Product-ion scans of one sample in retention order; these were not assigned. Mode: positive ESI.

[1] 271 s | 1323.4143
|M/Z|int %|
|:---|:---|
|1323.4086|100|
|1255.3678|15|
|1200.1731|12|
|1144.6680|12|
|1143.6694|10|
|1118.6487|10|
|862.4808|27|
|835.5831|13|
|834.5361|13|
|722.4551|16|
|721.4785|11|
|666.3602|12|
|622.3940|15|
|609.3859|9|
|608.3882|20|
|538.8324|11|
|509.3069|29|
|495.2945|19|
|425.2571|11|
|424.2486|17|
|396.2509|11|
|396.2202|22|
|379.2373|12|
|366.1444|9|
|326.1920|12|
|325.1882|38|
|299.1674|12|
|197.1307|28|

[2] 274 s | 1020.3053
|M/Z|int %|
|:---|:---|
|978.0302|26|
|977.7769|27|
|977.5231|32|
|977.2737|27|
|862.4788|22|
|729.4119|16|
|622.3968|31|
|572.8296|17|
|566.3380|17|
|509.3061|54|
|448.2313|25|
|426.2337|18|
|415.2596|18|
|397.2238|18|
|396.2232|62|
|326.1913|28|
|325.1877|100|
|313.1835|20|
|268.1651|19|
|252.1112|18|
|211.1452|33|
|205.1187|32|
|200.1052|22|
|197.1291|47|
|171.1104|20|
|169.1327|94|
|143.1171|56|
|110.0712|22|

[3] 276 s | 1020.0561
|M/Z|int %|
|:---|:---|
|978.0203|16|
|977.7907|23|
|977.5228|41|
|977.2795|36|
|977.0218|21|
|973.7666|19|
|933.5110|16|
|862.4775|27|
|792.4973|17|
|622.3894|31|
|572.3268|17|
|510.3065|24|
|509.3021|23|
|448.2332|26|
|415.2559|17|
|397.2274|23|
|396.2227|69|
|326.1938|26|
|325.1876|100|
|313.1886|19|
|268.1658|19|
|211.1465|25|
|205.1207|23|
|198.1273|20|
|197.1285|49|
|183.1476|22|
|169.1330|72|
|143.1168|37|

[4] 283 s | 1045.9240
|M/Z|int %|
|:---|:---|
|939.5166|18|
|890.0323|22|
|873.5724|19|
|862.4705|22|
|729.4021|20|
|682.3606|19|
|648.4438|24|
|620.3893|19|
|572.3280|37|
|453.2424|26|
|448.2249|30|
|408.2203|21|
|355.1825|19|
|354.1776|100|
|323.1652|33|
|298.2151|21|
|298.1765|25|
|282.1822|23|
|233.1295|23|
|228.1367|20|
|226.1524|39|
|226.1193|60|
|211.1416|31|
|200.1370|19|
|198.1230|18|
|197.1272|24|
|185.1294|35|
|169.1341|21|

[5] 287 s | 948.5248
|M/Z|int %|
|:---|:---|
|948.5125|36|
|846.4387|13|
|845.4233|15|
|507.2150|26|
|439.2842|13|
|400.2305|19|
|399.2258|53|
|381.2122|57|
|372.2333|14|
|371.2260|51|
|363.2055|24|
|340.1886|12|
|327.2102|28|
|286.1382|100|
|269.1320|20|
|268.1285|93|
|258.1422|17|
|245.1272|17|
|226.1538|14|
|226.1194|29|
|224.0985|12|
|217.1371|24|
|211.1433|56|
|187.1434|17|
|185.0878|38|
|183.1482|16|
|157.0929|18|
|110.0720|14|

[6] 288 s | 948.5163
|M/Z|int %|
|:---|:---|
|948.5049|32|
|845.4233|12|
|732.3365|9|
|508.2303|17|
|507.2214|31|
|399.2229|34|
|382.2202|14|
|381.2118|56|
|371.2293|32|
|363.2032|14|
|327.2118|10|
|326.2067|21|
|287.1421|14|
|286.1400|74|
|268.1280|100|
|258.1489|9|
|250.1174|13|
|245.1286|27|
|242.1161|14|
|226.1153|17|
|217.1334|10|
|211.1456|41|
|187.1456|14|
|185.0913|31|
|183.1485|23|
|181.0967|11|
|157.0983|16|
|110.0714|11|

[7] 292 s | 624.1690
|M/Z|int %|
|:---|:---|
|622.0289|100|
|558.0186|4|
|540.0054|14|
|477.9862|5|
|475.9940|4|
|393.9697|4|
|133.0866|5|

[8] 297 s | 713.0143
|M/Z|int %|
|:---|:---|
|701.3937|15|
|640.3569|11|
|525.2912|27|
|507.2735|11|
|437.2288|18|
|393.1998|12|
|363.8380|11|
|331.1765|11|
|327.1966|12|
|309.1846|12|
|287.1443|17|
|283.1744|35|
|243.1212|16|
|239.1522|16|
|221.1410|21|
|210.1167|24|
|199.0929|11|
|178.1152|16|
|177.1141|95|
|174.0726|14|
|168.1050|16|
|166.0892|22|
|133.0858|100|
|124.0811|25|
|117.0904|20|
|111.0707|12|
|102.0678|39|
|87.0419|19|

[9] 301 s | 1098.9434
|M/Z|int %|
|:---|:---|
|1060.9385|15|
|1060.5862|28|
|640.8861|13|
|567.3541|36|
|507.2225|29|
|452.2888|18|
|436.2498|15|
|400.2260|13|
|399.2202|23|
|381.2145|49|
|371.2294|38|
|363.2063|13|
|339.2028|14|
|324.2267|19|
|323.1720|23|
|286.1412|52|
|268.1323|48|
|258.1430|12|
|250.1219|18|
|245.1295|17|
|227.1018|16|
|226.1194|100|
|211.1444|14|
|199.1056|14|
|185.0925|17|
|183.1504|25|
|169.1368|15|
|157.0975|14|

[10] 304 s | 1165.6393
|M/Z|int %|
|:---|:---|
|1143.6461|13|
|780.4222|22|
|697.3662|13|
|640.3740|19|
|624.3688|15|
|598.2988|17|
|555.3116|15|
|511.2884|12|
|507.2219|15|
|470.2465|17|
|437.2589|12|
|436.2536|62|
|408.2601|16|
|399.2261|12|
|354.1776|14|
|346.1808|15|
|345.1763|77|
|339.2007|13|
|327.1666|20|
|323.1701|28|
|286.1405|13|
|257.1236|13|
|227.1203|12|
|226.1190|100|
|211.1435|29|
|198.1247|15|
|183.1489|34|
|101.0730|12|

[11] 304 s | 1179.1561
|M/Z|int %|
|:---|:---|
|1059.6132|16|
|905.4865|21|
|894.4986|9|
|888.4786|10|
|887.4712|13|
|788.4072|9|
|624.3701|19|
|598.2999|9|
|533.3098|14|
|511.2834|24|
|507.2178|10|
|440.2493|16|
|437.2516|9|
|436.2538|33|
|408.2533|10|
|342.1848|17|
|341.1809|90|
|339.2010|12|
|327.1680|11|
|323.1708|48|
|309.1578|19|
|257.1202|10|
|244.1321|10|
|227.1187|18|
|226.1193|100|
|211.1423|26|
|198.1210|21|
|183.1489|18|

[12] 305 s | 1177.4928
|M/Z|int %|
|:---|:---|
|1060.6294|18|
|1059.6129|16|
|905.4877|21|
|721.4333|10|
|624.3713|28|
|598.3066|9|
|533.3044|17|
|512.2965|9|
|511.2845|16|
|440.2506|13|
|437.2513|11|
|436.2531|25|
|343.1932|10|
|342.1824|14|
|341.1810|56|
|339.2126|12|
|327.1643|12|
|323.1720|31|
|309.1555|13|
|286.1419|10|
|268.1258|10|
|257.1273|9|
|227.1220|19|
|226.1182|100|
|211.1466|25|
|198.1246|20|
|183.1509|13|
|115.0870|10|

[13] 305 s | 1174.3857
|M/Z|int %|
|:---|:---|
|1060.6212|13|
|1059.6233|19|
|946.5275|12|
|640.3791|29|
|624.3686|24|
|511.2859|25|
|507.2248|14|
|470.2451|11|
|440.2503|19|
|436.2517|19|
|408.2635|15|
|381.2177|14|
|345.1779|12|
|342.1877|13|
|341.1833|56|
|339.2021|18|
|327.1650|21|
|323.1718|21|
|269.1310|15|
|268.1250|16|
|257.1255|13|
|227.1229|12|
|226.1585|12|
|226.1180|100|
|211.1412|33|
|198.1229|11|
|183.1484|32|
|115.0858|13|

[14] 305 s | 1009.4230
|M/Z|int %|
|:---|:---|
|905.4907|15|
|697.3654|16|
|640.8799|13|
|624.3694|18|
|511.2907|17|
|483.2944|11|
|470.2399|12|
|453.2467|12|
|452.2952|12|
|437.2592|13|
|436.2563|25|
|422.2384|11|
|356.2002|13|
|342.1853|17|
|341.1821|39|
|339.1983|11|
|325.1956|13|
|323.1711|22|
|257.1251|10|
|245.1302|11|
|226.1190|100|
|211.1467|29|
|205.1197|13|
|198.1244|18|
|197.1285|11|
|183.1498|57|
|181.0996|12|
|110.0714|29|

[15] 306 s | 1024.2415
|M/Z|int %|
|:---|:---|
|1024.2285|27|
|947.5345|17|
|845.4296|24|
|626.3764|20|
|598.3032|17|
|552.3777|42|
|511.2821|19|
|507.2252|31|
|437.2580|20|
|436.2509|21|
|399.2257|34|
|381.2096|69|
|371.2344|27|
|354.1700|22|
|343.2402|25|
|342.2368|52|
|286.1392|100|
|268.1290|77|
|261.1201|17|
|245.1307|26|
|226.1534|26|
|226.1202|74|
|211.1431|60|
|185.0909|29|
|183.1481|35|
|169.1329|18|
|157.0963|24|
|110.0699|23|

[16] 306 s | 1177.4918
|M/Z|int %|
|:---|:---|
|1133.6138|9|
|1059.6077|13|
|906.4868|11|
|905.4835|13|
|887.4797|10|
|806.4366|9|
|698.3691|14|
|697.3666|10|
|640.3854|10|
|625.3710|9|
|624.3656|14|
|565.3098|9|
|533.3049|12|
|511.2846|14|
|507.2275|13|
|440.2488|14|
|436.2552|37|
|388.1606|12|
|371.2249|12|
|342.1898|17|
|341.1809|52|
|327.1687|13|
|324.1690|10|
|323.1749|21|
|309.1518|12|
|226.1175|100|
|211.1430|29|
|183.1495|26|

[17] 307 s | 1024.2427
|M/Z|int %|
|:---|:---|
|1024.2386|32|
|624.3758|20|
|598.2991|28|
|511.2831|19|
|507.2206|38|
|436.2592|21|
|399.2230|73|
|382.2139|21|
|381.2134|58|
|371.2272|31|
|355.1925|21|
|354.1761|38|
|342.2368|57|
|339.2027|21|
|327.1694|20|
|323.1729|28|
|287.1388|17|
|286.1395|80|
|268.1289|100|
|245.1307|23|
|226.1548|20|
|226.1196|89|
|211.1451|55|
|198.1239|17|
|185.0922|31|
|183.1490|60|
|181.0983|19|
|169.1328|17|

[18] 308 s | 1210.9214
|M/Z|int %|
|:---|:---|
|965.5466|19|
|964.5442|25|
|739.4230|13|
|697.3765|22|
|669.3790|11|
|624.3704|11|
|598.2878|18|
|530.3024|42|
|529.2948|96|
|511.2826|15|
|440.2499|20|
|436.2551|52|
|422.2374|19|
|399.2239|40|
|381.2086|18|
|371.2299|21|
|353.2147|16|
|327.1662|27|
|323.1725|25|
|312.1988|11|
|286.1398|36|
|268.1302|50|
|257.1248|12|
|227.1236|13|
|226.1183|100|
|211.1442|12|
|187.1409|13|
|110.0729|12|

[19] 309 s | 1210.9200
|M/Z|int %|
|:---|:---|
|1143.6338|13|
|1060.6360|15|
|965.5640|15|
|964.5370|22|
|739.4392|15|
|697.3698|14|
|624.3641|18|
|598.2974|14|
|529.2985|100|
|511.2782|16|
|470.2427|21|
|452.2834|16|
|436.2584|58|
|422.2298|15|
|408.2639|18|
|399.2234|27|
|381.2156|38|
|342.1814|16|
|327.1686|24|
|323.1726|36|
|309.1564|14|
|286.1396|45|
|268.1336|26|
|260.1052|13|
|226.1176|72|
|217.1332|13|
|211.1440|22|
|183.1489|30|

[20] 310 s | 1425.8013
|M/Z|int %|
|:---|:---|
|1204.3479|14|
|1190.1698|20|
|1165.4005|19|
|1060.6190|17|
|1059.6254|27|
|1016.0821|15|
|862.4819|15|
|662.4288|16|
|625.3701|16|
|624.3712|40|
|598.2975|25|
|581.2772|16|
|512.2963|14|
|511.2844|50|
|507.2258|34|
|440.2576|15|
|437.2586|47|
|436.2556|89|
|408.2541|32|
|356.1983|14|
|327.1661|33|
|323.1696|35|
|260.1083|17|
|227.1233|40|
|226.1217|100|
|211.1447|53|
|183.1507|38|
|84.0474|15|

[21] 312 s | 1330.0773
|M/Z|int %|
|:---|:---|
|1143.6473|29|
|1060.6002|32|
|1059.6125|25|
|946.5305|20|
|862.4764|18|
|697.3631|19|
|624.3700|34|
|598.3000|22|
|572.3292|19|
|511.2839|36|
|507.2284|19|
|470.2484|21|
|436.2538|71|
|408.2607|20|
|399.2247|72|
|382.2145|18|
|381.2130|78|
|371.2291|27|
|339.2001|18|
|327.1657|18|
|323.1676|28|
|309.1563|18|
|286.1394|58|
|268.1281|75|
|227.1229|18|
|226.1173|100|
|211.1429|35|
|183.1478|39|

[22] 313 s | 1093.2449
|M/Z|int %|
|:---|:---|
|946.5361|14|
|905.4882|20|
|624.3736|21|
|598.2986|17|
|511.2849|31|
|507.2279|24|
|437.2547|14|
|436.2564|40|
|399.2229|42|
|382.2161|15|
|381.2125|45|
|371.2294|26|
|365.2021|14|
|354.1810|20|
|325.1888|15|
|323.1728|39|
|286.1400|48|
|268.1292|78|
|227.1221|16|
|226.1560|15|
|226.1190|100|
|217.1333|15|
|211.1463|36|
|198.1230|22|
|197.1274|15|
|185.0920|23|
|183.1496|51|
|110.0714|18|

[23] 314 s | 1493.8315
|M/Z|int %|
|:---|:---|
|1293.7169|16|
|1293.0499|17|
|1292.7007|28|
|1060.6099|18|
|1059.6237|16|
|862.4784|17|
|697.3663|19|
|666.3598|18|
|624.3751|32|
|598.3023|14|
|511.2899|37|
|470.2497|20|
|437.2576|25|
|436.2550|82|
|408.2594|17|
|399.2254|45|
|382.2162|18|
|381.2123|46|
|371.2286|24|
|327.1647|19|
|323.1750|32|
|286.1394|31|
|268.1296|55|
|258.1445|14|
|226.1179|100|
|211.1433|34|
|198.1213|14|
|183.1477|25|

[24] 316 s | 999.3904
|M/Z|int %|
|:---|:---|
|862.4799|15|
|697.3635|14|
|625.3702|16|
|624.3685|37|
|598.3022|14|
|511.2879|23|
|507.2208|22|
|470.2420|14|
|453.2414|16|
|452.2871|13|
|448.2321|13|
|436.2520|31|
|399.2244|29|
|382.2124|13|
|381.2116|29|
|371.2286|24|
|354.1770|32|
|353.2169|14|
|327.1653|25|
|323.1701|37|
|286.1399|46|
|268.1299|55|
|252.1091|16|
|226.1186|100|
|211.1443|44|
|198.1243|21|
|183.1492|54|
|169.1325|15|

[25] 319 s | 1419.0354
|M/Z|int %|
|:---|:---|
|1293.7393|5|
|1293.0331|6|
|1292.7118|6|
|1060.6071|6|
|1059.6150|12|
|946.5388|5|
|905.4403|5|
|850.4763|6|
|739.3994|18|
|738.3981|37|
|737.3984|100|
|640.3465|5|
|624.3734|10|
|598.2999|7|
|533.3188|7|
|436.2393|5|
|415.2359|30|
|399.2326|8|
|381.2148|6|
|356.1941|5|
|327.1679|5|
|323.1722|15|
|268.1284|10|
|239.1120|5|
|226.1205|13|
|211.1422|15|
|205.0919|10|
|183.1478|7|

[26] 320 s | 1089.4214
|M/Z|int %|
|:---|:---|
|1060.6000|20|
|1059.6222|24|
|934.5112|17|
|697.3712|21|
|625.3772|18|
|624.3732|27|
|598.3039|31|
|511.2948|20|
|507.2177|23|
|453.2465|25|
|440.2474|18|
|436.2547|50|
|415.2472|19|
|408.2580|19|
|399.2239|40|
|381.2095|62|
|371.2273|27|
|354.1749|41|
|327.1677|33|
|323.1720|42|
|286.1410|77|
|268.1308|68|
|257.1255|19|
|226.1532|20|
|226.1176|100|
|211.1436|35|
|185.0906|23|
|183.1487|73|

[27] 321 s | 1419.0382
|M/Z|int %|
|:---|:---|
|1293.0598|7|
|1292.6722|7|
|1254.6199|7|
|1181.0847|7|
|1059.6107|10|
|875.4937|8|
|739.4116|14|
|738.3952|41|
|737.3988|100|
|663.3784|7|
|624.3676|25|
|598.2989|9|
|483.2946|7|
|470.2471|8|
|453.2389|7|
|436.2547|16|
|416.2320|9|
|415.2349|29|
|399.2229|17|
|382.2319|11|
|381.2246|8|
|372.1899|14|
|339.2067|13|
|324.1657|9|
|302.1772|7|
|226.1215|26|
|211.1432|14|
|208.1087|7|

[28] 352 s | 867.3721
|M/Z|int %|
|:---|:---|
|481.7910|5|
|455.1748|13|
|454.1678|21|
|453.1687|100|
|437.1880|4|

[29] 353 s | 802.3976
|M/Z|int %|
|:---|:---|
|802.4064|4|
|685.8192|5|
|556.3063|15|
|448.1392|4|
|437.1915|7|
|338.2740|17|
|337.2731|100|
|294.0727|5|
|268.0542|7|
|250.0526|8|
|220.0350|30|
|153.1304|5|
|152.0668|5|
|145.0247|4|

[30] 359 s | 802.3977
|M/Z|int %|
|:---|:---|
|766.3650|5|
|655.7407|5|
|622.0321|6|
|586.3158|9|
|568.3290|7|
|568.2842|5|
|557.3010|29|
|556.3041|83|
|539.2774|11|
|538.2919|26|
|537.3775|5|
|478.2929|5|
|448.1123|6|
|445.2792|5|
|373.0606|5|
|339.2743|9|
|338.2765|7|
|337.2722|100|
|294.0720|16|
|290.0997|5|
|261.9901|7|
|220.0286|6|
|188.0920|8|
|169.0217|7|
|152.0714|25|
|141.0753|5|
|140.0740|5|
|134.0646|5|

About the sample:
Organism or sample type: Homo sapiens
Acquired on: maXis
Clinical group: healthy
Method: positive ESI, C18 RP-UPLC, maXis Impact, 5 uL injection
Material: breast milk
Extract: methanol-water (4:1)
Accession: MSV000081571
